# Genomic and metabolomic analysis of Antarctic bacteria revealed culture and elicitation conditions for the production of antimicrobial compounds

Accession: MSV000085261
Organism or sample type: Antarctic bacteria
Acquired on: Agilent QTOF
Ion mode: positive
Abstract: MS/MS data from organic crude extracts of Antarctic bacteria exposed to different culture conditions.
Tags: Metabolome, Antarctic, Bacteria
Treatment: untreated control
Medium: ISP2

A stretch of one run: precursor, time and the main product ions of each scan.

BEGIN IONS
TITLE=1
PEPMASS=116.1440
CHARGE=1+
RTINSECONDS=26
116.1405 100
74.0935 44
59.0697 32
72.9354 13
90.9000 11
92.0207 10
74.0584 9
55.0150 7
87.9391 7
58.0613 5
75.0957 5
62.9788 4
88.9324 4
88.9061 4
59.0058 4
93.0817 4
68.0210 4
108.8568 2
END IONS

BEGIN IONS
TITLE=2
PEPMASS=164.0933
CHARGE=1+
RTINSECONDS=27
164.0899 100
121.0494 25
81.0424 12
148.0335 9
149.0668 8
122.0519 7
123.0870 7
162.0733 7
137.0789 7
108.0388 6
83.9979 5
93.0390 5
120.0433 5
105.0392 5
148.0953 5
92.0175 4
149.0786 4
97.9988 3
75.0055 3
52.9367 3
123.0605 2
108.0510 2
END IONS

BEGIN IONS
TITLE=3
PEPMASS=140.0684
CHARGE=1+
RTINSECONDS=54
140.0712 100
96.0834 20
53.0014 9
69.0715 9
113.1120 7
88.9209 5
57.0384 4
85.0824 4
126.0280 4
100.9714 4
111.9887 3
97.0691 3
71.9546 3
95.0533 2
87.0294 2
81.0008 2
113.9769 1
END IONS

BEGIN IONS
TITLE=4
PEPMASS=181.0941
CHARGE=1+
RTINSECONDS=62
181.0951 100
154.0616 8
125.0694 3
155.0714 2
125.0433 2
137.0916 2
127.0548 2
70.0629 2
110.1084 1
124.0686 1
155.0012 1
114.0497 1
71.0645 1
84.0415 1
154.0000 1
164.9938 1
128.0591 1
END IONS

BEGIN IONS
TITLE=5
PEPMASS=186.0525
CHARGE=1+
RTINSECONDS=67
112.0182 100
184.0060 38
100.9344 37
157.0509 33
101.0597 27
119.0437 26
123.9987 25
144.0754 19
158.0853 14
END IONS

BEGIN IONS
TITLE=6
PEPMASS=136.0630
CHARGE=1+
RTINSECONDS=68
136.0610 100
81.9365 13
91.0567 11
84.0794 3
96.0734 3
70.0389 3
92.0404 3
65.0357 2
72.9361 1
119.0324 1
92.0251 1
END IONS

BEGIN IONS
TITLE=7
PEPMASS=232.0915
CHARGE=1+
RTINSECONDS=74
140.0311 100
232.0875 97
182.9424 78
144.0580 72
215.0426 70
157.0360 65
139.0018 63
69.0433 58
204.0499 37
158.0996 36
157.0123 36
175.0124 35
62.9535 35
177.0723 33
225.0349 33
189.9520 30
161.0567 29
186.0270 29
159.0907 25
213.9941 23
187.9997 23
215.0922 14
END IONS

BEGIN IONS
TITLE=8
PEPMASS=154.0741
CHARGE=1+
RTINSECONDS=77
70.0366 100
113.0357 35
85.0057 33
83.0408 29
96.0118 29
129.0421 28
94.9745 21
69.0405 20
126.0443 20
111.9977 20
56.9915 19
111.0319 19
66.9861 11
138.0424 10
127.0073 9
130.0295 8
128.0267 4
END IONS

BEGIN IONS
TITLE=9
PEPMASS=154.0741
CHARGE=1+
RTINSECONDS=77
70.0366 100
77.0070 58
53.0120 56
56.9946 42
128.0202 28
73.9827 21
54.0095 16
113.0433 15
68.0182 13
81.0014 10
74.9900 8
115.0168 7
END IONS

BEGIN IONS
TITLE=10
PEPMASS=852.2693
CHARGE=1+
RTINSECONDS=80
852.2656 100
659.2325 7
480.1701 5
642.2080 4
347.1470 4
847.9318 3
717.3307 3
371.1599 2
846.8246 2
716.2846 1
637.7998 1
END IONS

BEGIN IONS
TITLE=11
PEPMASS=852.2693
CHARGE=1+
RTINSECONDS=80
852.2668 100
659.2278 31
641.2122 16
660.2291 15
690.2246 11
716.2422 9
448.1854 8
661.2331 8
491.1226 7
576.1933 7
662.1994 6
642.2417 5
717.2381 5
717.2660 4
718.6927 4
742.2908 4
457.7596 4
246.7413 3
690.3619 3
643.2248 3
467.1285 3
506.0821 3
END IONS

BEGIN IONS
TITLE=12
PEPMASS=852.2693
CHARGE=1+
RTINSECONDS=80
185.0890 100
448.1796 99
378.1265 61
159.0745 53
716.2496 52
384.1636 50
642.2194 45
347.1338 44
166.0484 43
365.1362 41
422.1709 37
641.2161 36
505.2063 35
268.1262 35
479.1736 34
452.1771 33
139.0825 33
264.1027 31
194.0384 30
265.0924 29
659.2166 28
659.2438 28
END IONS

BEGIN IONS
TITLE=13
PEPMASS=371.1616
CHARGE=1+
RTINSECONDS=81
371.1604 100
241.0989 3
354.0841 1
END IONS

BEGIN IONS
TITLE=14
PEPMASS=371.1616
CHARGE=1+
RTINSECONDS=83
371.1582 100
343.0377 6
176.0328 6
243.0957 5
220.0280 4
230.0587 4
255.1770 4
327.0245 4
170.0596 4
243.0781 3
159.0878 3
299.0440 3
339.0831 2
223.0604 2
355.1503 2
277.0974 1
260.0901 1
327.0471 1
277.0466 1
END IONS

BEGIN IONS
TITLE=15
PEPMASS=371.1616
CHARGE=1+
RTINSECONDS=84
371.1595 100
354.1512 9
153.0488 8
140.0671 8
86.0958 7
241.0888 7
353.0358 7
171.0671 6
293.1355 6
355.1436 5
355.0575 5
313.0471 5
212.0807 5
228.0268 4
119.0455 4
210.0220 4
340.0526 4
301.1100 4
353.1383 4
325.9211 3
89.0612 3
129.0355 3
END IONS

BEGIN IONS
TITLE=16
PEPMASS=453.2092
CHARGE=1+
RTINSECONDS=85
291.1539 100
134.0935 19
181.0202 15
179.1160 13
64.9756 12
246.1026 10
256.0601 9
292.1641 9
293.1301 8
194.1000 8
273.0563 7
285.9719 7
150.0858 7
199.0084 6
346.2016 6
77.0389 6
215.0847 5
293.1635 5
END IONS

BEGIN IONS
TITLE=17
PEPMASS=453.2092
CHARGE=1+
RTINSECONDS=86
453.2053 100
291.1559 17
292.1598 14
324.8403 7
379.0424 7
305.1563 6
154.0818 6
396.2094 5
234.0692 5
415.0692 5
190.0645 4
335.1022 4
392.1465 3
358.2086 3
269.2262 3
292.1826 3
369.1449 2
450.8398 2
408.2141 2
291.0705 1
END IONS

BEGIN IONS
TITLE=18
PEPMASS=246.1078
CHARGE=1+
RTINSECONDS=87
246.1051 100
191.0814 18
81.0327 15
213.1346 14
203.0272 13
136.0822 12
68.0471 11
69.0319 10
157.0967 10
137.0921 9
133.0998 5
202.0884 5
203.0665 2
END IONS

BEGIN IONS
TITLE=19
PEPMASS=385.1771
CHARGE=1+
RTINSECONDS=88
255.0993 100
238.0690 80
115.0729 69
122.0430 65
256.1038 62
96.0420 40
284.0356 37
285.0916 36
257.1014 32
119.0740 32
311.0972 31
125.0429 29
340.1418 25
253.0633 22
268.1222 21
257.0230 21
368.1441 20
114.1158 19
251.0932 13
192.0631 12
312.0917 9
284.0762 6
END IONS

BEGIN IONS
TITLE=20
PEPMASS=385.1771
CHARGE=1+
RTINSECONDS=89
246.0842 100
283.0983 67
221.0301 63
368.1523 57
370.2234 41
END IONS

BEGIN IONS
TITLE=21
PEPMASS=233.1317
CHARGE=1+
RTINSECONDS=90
156.0885 100
149.0610 94
120.0362 51
188.1256 44
100.0223 38
216.0436 36
102.0762 36
86.0862 34
199.1300 29
153.0748 26
215.1007 24
83.0362 24
57.0602 24
162.0772 22
217.1018 22
103.0464 21
216.0887 19
150.8996 19
166.0726 18
72.0340 18
177.0756 17
187.1033 16
END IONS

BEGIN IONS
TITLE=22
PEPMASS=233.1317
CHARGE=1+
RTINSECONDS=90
57.0609 100
115.0375 56
83.9904 53
93.0648 51
205.0567 47
91.0415 45
130.0501 44
70.0527 42
105.0539 40
97.0164 32
51.9312 32
79.0440 30
164.0883 30
151.0362 28
206.0685 26
120.0723 23
148.0611 17
57.0054 16
80.0363 13
97.0564 12
181.0595 11
137.0578 6
END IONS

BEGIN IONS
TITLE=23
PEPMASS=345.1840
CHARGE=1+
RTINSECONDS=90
323.0857 100
57.0605 86
287.0567 57
196.0129 44
304.1180 42
123.0323 40
301.0848 28
328.0883 28
261.1238 26
107.0374 23
68.0441 23
233.0354 22
161.1162 22
54.9204 19
197.0015 16
329.1100 14
328.1321 14
300.1013 14
213.1104 12
205.1416 12
241.9454 7
END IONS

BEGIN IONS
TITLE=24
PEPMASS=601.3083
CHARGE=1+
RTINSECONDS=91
440.2203 100
450.1820 100
263.0967 98
378.2015 98
509.2218 89
280.0587 79
310.0604 73
421.2035 66
514.1228 63
209.0880 54
524.4703 52
474.1667 52
140.0335 42
196.0903 38
476.2904 37
557.2291 37
583.2645 37
END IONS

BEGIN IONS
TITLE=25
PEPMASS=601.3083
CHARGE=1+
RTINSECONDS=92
542.2460 100
450.1754 73
544.2555 63
509.2129 55
543.2429 24
439.2203 21
545.2645 19
451.1781 18
452.1871 17
95.9846 16
318.1231 16
380.1861 15
112.9899 14
511.2251 14
381.2027 13
93.0386 13
166.0472 12
300.1153 12
307.0811 12
510.2325 11
432.1588 10
140.0322 10
END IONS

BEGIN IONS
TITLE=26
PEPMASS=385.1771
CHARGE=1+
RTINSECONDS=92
152.0503 100
357.0949 91
255.1197 85
342.0640 74
273.0889 64
282.9891 61
163.0410 57
213.0332 55
368.2428 43
204.0946 38
88.0113 33
275.7814 33
231.1329 31
74.0282 30
208.9685 25
209.0095 23
369.0462 20
228.1064 19
86.0717 19
216.9780 16
268.1059 11
349.2172 9
END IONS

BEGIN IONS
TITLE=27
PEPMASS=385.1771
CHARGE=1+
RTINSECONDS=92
71.0542 100
169.0629 64
311.0809 60
172.9972 53
202.0005 48
160.0304 47
67.0266 46
143.0169 46
266.0420 45
168.0252 45
175.0868 41
210.0457 38
69.0108 37
130.0298 36
222.0614 35
201.0191 33
102.0251 32
110.0601 32
110.9411 32
228.1168 32
177.0857 32
120.9397 28
END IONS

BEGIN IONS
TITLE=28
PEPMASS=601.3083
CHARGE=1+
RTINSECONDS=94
601.3056 100
229.1442 4
439.2427 4
422.2421 4
162.0863 3
542.2660 3
421.2606 3
376.2094 3
383.2592 3
140.0635 3
540.2860 3
326.2002 2
509.2426 2
251.1167 2
141.0713 2
584.8076 2
471.2780 2
584.2392 2
471.2181 2
465.2549 1
440.2639 1
487.1580 1
END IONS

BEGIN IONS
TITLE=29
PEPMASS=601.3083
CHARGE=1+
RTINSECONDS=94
601.3087 100
540.2886 13
158.0536 13
140.0643 13
542.2672 11
509.2421 9
208.1264 8
475.2798 7
381.1619 7
410.2218 6
541.2898 5
360.2301 5
430.2606 4
380.2083 4
272.1477 4
324.1741 4
439.2482 4
405.3267 4
376.2256 4
441.2896 4
528.6133 4
259.1146 4
END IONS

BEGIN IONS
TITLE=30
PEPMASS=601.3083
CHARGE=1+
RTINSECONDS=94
542.2659 100
542.2878 57
450.2104 53
509.2408 46
543.2729 38
544.2799 35
85.0996 26
83.0475 25
156.9928 24
560.2542 23
439.2489 23
172.0743 23
111.0019 22
125.0558 22
186.0435 22
122.0509 22
347.1898 21
434.2066 21
168.1226 21
133.0845 18
282.0829 17
127.0372 17
END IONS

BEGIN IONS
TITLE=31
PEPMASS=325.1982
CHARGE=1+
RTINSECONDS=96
325.1942 100
212.0460 15
213.0949 15
109.0237 14
255.1499 14
281.2010 11
209.1127 10
240.0538 9
308.0209 9
129.0678 9
264.1954 8
255.1207 8
310.1371 7
156.0997 7
323.3032 6
157.1014 6
265.1507 6
130.0672 6
279.0890 6
217.0341 6
197.1561 4
285.0697 4
END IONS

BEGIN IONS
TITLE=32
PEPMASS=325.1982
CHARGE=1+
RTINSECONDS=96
197.1375 100
282.1089 74
196.1141 59
93.0655 41
206.0903 36
61.0098 34
69.0689 32
232.1073 31
131.0666 28
223.0719 27
281.1196 26
151.0838 22
159.0905 20
191.0990 20
68.9847 17
82.9978 16
197.0665 16
182.0843 15
194.0613 15
255.1609 14
213.1093 14
167.0660 14
END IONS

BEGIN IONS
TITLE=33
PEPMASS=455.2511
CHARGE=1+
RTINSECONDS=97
455.2493 100
314.1749 4
396.2480 3
313.1567 2
387.6792 2
255.1179 2
324.1679 1
430.2953 1
439.3283 1
374.1432 1
164.0675 1
439.2425 1
316.1859 1
298.7374 1
159.0840 1
END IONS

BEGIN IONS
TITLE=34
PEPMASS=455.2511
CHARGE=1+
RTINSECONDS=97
455.2467 100
314.1685 41
412.2836 6
315.1721 5
398.2222 4
164.0631 4
368.2067 3
81.0189 3
396.2396 3
283.9390 3
168.0953 3
437.2284 3
438.2147 3
327.1687 2
207.1367 2
86.1001 2
428.1629 2
396.2236 2
348.0341 2
341.1815 2
156.1342 2
338.1534 2
END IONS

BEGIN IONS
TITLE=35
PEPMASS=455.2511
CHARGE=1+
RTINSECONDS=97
314.1710 100
164.0651 100
85.0261 72
179.0758 72
150.0838 63
138.0567 61
81.0521 61
132.0768 61
111.0367 59
370.2288 58
145.0916 51
387.1372 49
111.0245 45
393.2775 44
183.0504 43
143.0701 42
263.0795 40
177.0843 37
248.1174 37
199.1002 33
205.1237 33
226.1355 32
END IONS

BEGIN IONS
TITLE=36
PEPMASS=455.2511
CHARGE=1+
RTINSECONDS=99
455.2501 100
314.1694 29
398.2228 8
394.2316 6
269.1739 5
438.2285 5
120.0646 5
245.0602 5
216.7748 4
383.0782 4
130.0828 3
312.0868 3
156.1096 3
57.0715 3
245.1961 3
316.0258 3
414.0264 3
412.2424 3
441.2298 3
305.2395 3
168.0648 3
269.1003 3
END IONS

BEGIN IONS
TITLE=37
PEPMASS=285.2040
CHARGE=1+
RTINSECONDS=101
285.2048 100
89.0649 20
107.0068 15
105.0671 14
210.1246 13
210.1470 11
258.1468 10
125.0975 10
169.0667 9
222.1430 8
239.1480 8
230.1238 3
153.9919 2
END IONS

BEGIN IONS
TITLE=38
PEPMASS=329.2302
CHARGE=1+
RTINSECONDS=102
329.2288 100
294.2097 5
195.1260 3
311.2035 1
57.0679 1
285.1631 1
END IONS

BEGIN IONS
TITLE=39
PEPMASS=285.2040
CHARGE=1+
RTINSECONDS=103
285.2029 100
258.1092 10
181.1076 8
203.0803 6
89.0582 4
123.1127 4
267.1323 3
239.1432 3
91.0725 2
258.1909 2
270.1438 2
268.2037 2
207.1100 1
END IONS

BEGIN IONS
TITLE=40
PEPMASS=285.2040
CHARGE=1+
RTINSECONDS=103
285.2031 100
148.1126 25
268.1296 18
269.1000 13
105.0651 12
129.0674 11
128.0502 10
188.0626 10
197.1267 9
161.0959 9
205.8338 9
229.1539 8
193.1949 8
93.0650 7
201.1375 7
212.1714 7
272.0853 7
111.0830 6
140.0675 5
150.1331 5
243.1277 5
259.2157 4
END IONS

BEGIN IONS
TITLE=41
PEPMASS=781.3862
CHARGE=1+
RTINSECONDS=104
781.3870 100
619.3264 19
621.3428 10
602.8009 7
96.0795 4
620.3294 4
552.6610 4
705.8234 3
154.0773 3
198.1029 3
131.1237 3
656.1374 3
515.2387 2
663.3226 2
711.3859 2
663.4771 2
530.2761 2
483.1529 2
714.5742 2
601.2700 2
480.2303 2
170.0703 2
END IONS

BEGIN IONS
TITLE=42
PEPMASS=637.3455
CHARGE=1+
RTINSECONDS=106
213.0895 100
436.2087 96
437.2060 96
204.0983 56
637.3450 55
414.2277 49
415.2287 38
270.0795 34
620.3374 33
225.1270 31
132.0418 29
224.1258 28
133.0418 28
252.1238 27
435.2231 26
392.2079 25
322.1602 22
438.2218 22
456.2341 21
140.0724 20
302.1387 20
129.0602 20
END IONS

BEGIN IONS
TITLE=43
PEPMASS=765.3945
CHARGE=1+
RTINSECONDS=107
765.3932 100
603.3390 7
330.1540 2
673.3159 2
511.2903 2
380.2245 1
422.2281 1
246.1131 1
604.3726 1
381.2278 1
204.0975 1
604.3334 1
140.0633 1
421.2338 1
424.2325 1
585.3294 1
563.3719 1
553.1556 1
542.2797 1
760.8120 1
605.3600 1
END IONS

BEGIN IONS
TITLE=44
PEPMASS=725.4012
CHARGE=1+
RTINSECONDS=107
725.3961 100
563.3486 58
564.3521 25
182.1162 13
432.2519 11
565.3602 11
184.1289 8
234.1053 7
383.2346 7
346.1888 7
341.2213 6
396.1577 6
145.0911 6
594.2974 6
544.2856 5
251.1414 5
203.1227 5
708.4138 5
136.0778 5
266.1489 5
278.2137 5
312.2073 5
END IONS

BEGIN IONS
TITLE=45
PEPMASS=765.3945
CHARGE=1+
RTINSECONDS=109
765.3934 100
603.3441 5
380.2145 1
604.3340 1
381.2149 1
747.4100 1
586.3263 1
451.2298 1
513.3092 1
542.2581 1
END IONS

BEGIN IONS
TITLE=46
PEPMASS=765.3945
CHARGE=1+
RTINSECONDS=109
765.3938 100
603.3440 8
604.3380 4
673.3361 4
604.3585 3
511.2676 2
542.2662 2
586.3076 1
140.0641 1
380.2187 1
585.3218 1
605.2117 1
512.2758 1
543.2562 1
604.6166 1
749.4066 1
674.3212 1
544.2639 1
566.2724 1
675.3218 1
722.2582 1
246.1070 1
END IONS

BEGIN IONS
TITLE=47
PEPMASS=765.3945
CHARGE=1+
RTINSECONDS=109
603.3376 100
542.2711 60
765.3881 54
604.3438 38
380.2186 30
511.2761 29
381.2185 25
605.3560 23
512.2734 19
674.3387 18
673.3419 16
450.2103 14
96.0152 13
543.2754 10
204.0974 9
585.3160 9
540.2862 8
331.1648 8
378.2369 7
173.0771 7
330.1613 7
401.1965 6
END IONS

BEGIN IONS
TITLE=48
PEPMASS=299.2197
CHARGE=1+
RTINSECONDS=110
299.2206 100
89.0541 13
69.0699 6
254.8631 6
252.9019 5
207.1104 5
189.0418 4
214.2162 4
168.0781 4
245.1450 2
END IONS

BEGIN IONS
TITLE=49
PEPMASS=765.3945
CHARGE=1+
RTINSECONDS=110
765.3890 100
603.3312 6
140.0658 5
604.3451 1
674.3362 1
511.2789 1
450.2103 1
721.1898 1
380.2426 1
204.1006 1
END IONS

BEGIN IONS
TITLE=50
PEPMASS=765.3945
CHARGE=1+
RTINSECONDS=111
603.3408 100
380.2157 68
604.3450 47
605.3488 30
673.3184 29
511.2930 26
155.0638 22
288.1549 19
542.2638 19
511.2616 18
512.2805 15
493.2683 13
397.2159 11
366.1426 11
379.2397 11
487.2680 11
91.0511 11
450.2163 11
381.2171 11
606.3613 11
347.1905 10
408.1617 10
END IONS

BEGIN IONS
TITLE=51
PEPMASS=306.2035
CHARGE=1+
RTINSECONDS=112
306.2019 100
59.0463 14
132.1004 7
95.0827 7
281.1490 6
104.1050 5
93.0672 5
272.2546 5
69.0677 4
71.9774 4
246.0805 3
123.0388 2
109.0994 1
193.1324 1
END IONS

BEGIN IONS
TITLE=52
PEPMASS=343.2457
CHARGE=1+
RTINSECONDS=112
343.2430 100
133.0872 9
171.1144 5
95.0840 5
174.1237 3
327.2639 3
83.0827 3
153.1018 3
258.1824 2
191.1095 2
289.1997 1
END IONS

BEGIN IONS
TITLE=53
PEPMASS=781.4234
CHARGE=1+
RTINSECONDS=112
781.4255 100
619.3636 9
196.0954 3
146.0975 2
527.3051 2
620.3784 2
439.2428 2
720.1602 1
389.2904 1
621.3179 1
389.1409 1
509.7463 1
620.5079 1
END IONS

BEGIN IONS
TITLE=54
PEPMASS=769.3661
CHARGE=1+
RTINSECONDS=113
769.3671 100
607.3124 8
608.3154 3
677.2990 3
140.0687 2
384.1855 2
560.3939 2
716.4161 2
722.9647 1
590.3114 1
738.3118 1
589.2943 1
166.9503 1
382.2206 1
489.2755 1
679.2964 1
764.7895 1
387.1373 1
455.2280 1
767.6948 1
71.8778 1
END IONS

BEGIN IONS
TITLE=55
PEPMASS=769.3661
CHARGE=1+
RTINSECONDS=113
769.3657 100
607.3126 18
608.3162 8
426.1690 3
164.1114 3
677.3176 3
384.1837 3
592.3002 2
688.4581 2
697.0210 2
627.2841 1
328.1593 1
384.2039 1
490.0798 1
237.9206 1
678.3508 1
687.1609 1
665.9070 1
140.0719 1
625.1678 1
END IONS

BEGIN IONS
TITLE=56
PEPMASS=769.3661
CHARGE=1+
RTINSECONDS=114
607.3101 100
384.1930 54
608.3152 52
515.2448 34
609.3256 18
292.1251 17
516.2470 17
385.1934 13
589.3026 8
204.1060 8
382.2103 7
426.1946 6
386.2050 6
427.2004 6
383.2089 5
140.0688 5
356.1807 5
293.1273 4
END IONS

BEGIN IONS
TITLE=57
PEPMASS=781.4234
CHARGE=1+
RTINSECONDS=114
781.4197 100
619.3635 8
619.3893 7
705.9498 4
736.2264 2
382.2381 2
471.2542 2
366.1937 2
616.3221 2
382.2949 2
620.3191 1
738.1962 1
777.6041 1
621.8288 1
END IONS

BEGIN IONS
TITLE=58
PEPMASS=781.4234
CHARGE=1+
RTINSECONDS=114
781.4161 100
619.3656 11
260.1267 8
73.0257 8
131.1267 6
400.2466 6
121.0495 5
621.4120 5
524.1424 5
467.2139 5
379.2378 4
620.3773 4
527.2959 4
621.3446 4
473.1952 3
622.3370 3
494.9590 3
627.8856 3
457.2654 3
693.2732 3
618.3299 3
236.0735 3
END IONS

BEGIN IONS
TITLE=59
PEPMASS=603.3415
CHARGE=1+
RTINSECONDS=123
603.3415 100
422.2257 2
511.2661 2
143.0865 1
168.1034 1
585.3318 1
378.2299 1
423.2238 1
402.8112 1
562.3188 1
END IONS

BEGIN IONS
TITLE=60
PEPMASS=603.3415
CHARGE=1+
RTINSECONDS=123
603.3402 100
511.2766 8
380.2186 4
585.3257 3
381.2205 3
90.9743 3
512.2849 2
288.1490 2
439.2504 2
423.2241 2
326.1334 2
513.2731 2
586.3223 2
89.0560 2
449.2781 1
330.1609 1
378.2331 1
111.0278 1
289.1606 1
218.1462 1
204.0912 1
458.2346 1
END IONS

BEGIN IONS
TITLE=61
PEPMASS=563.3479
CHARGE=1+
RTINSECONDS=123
84.0818 100
145.0991 86
143.0881 83
70.0646 77
223.1482 72
93.0695 66
183.1209 61
181.1034 60
255.1375 52
169.1025 52
119.0858 52
241.1421 52
105.0744 51
251.1373 51
133.0981 48
77.0364 48
67.0557 47
182.1134 47
69.0307 43
79.0531 41
195.0745 40
68.0470 40
END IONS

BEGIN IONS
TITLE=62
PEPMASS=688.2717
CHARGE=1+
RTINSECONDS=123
688.2723 100
670.0377 2
330.1072 1
384.2581 1
603.3316 1
232.0944 1
466.2036 1
140.0748 1
685.2852 1
651.4085 1
END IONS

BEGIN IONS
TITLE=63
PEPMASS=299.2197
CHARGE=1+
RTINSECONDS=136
299.2172 100
282.2806 27
283.2866 7
245.0789 6
241.0760 5
282.2431 3
86.0564 2
275.1708 2
END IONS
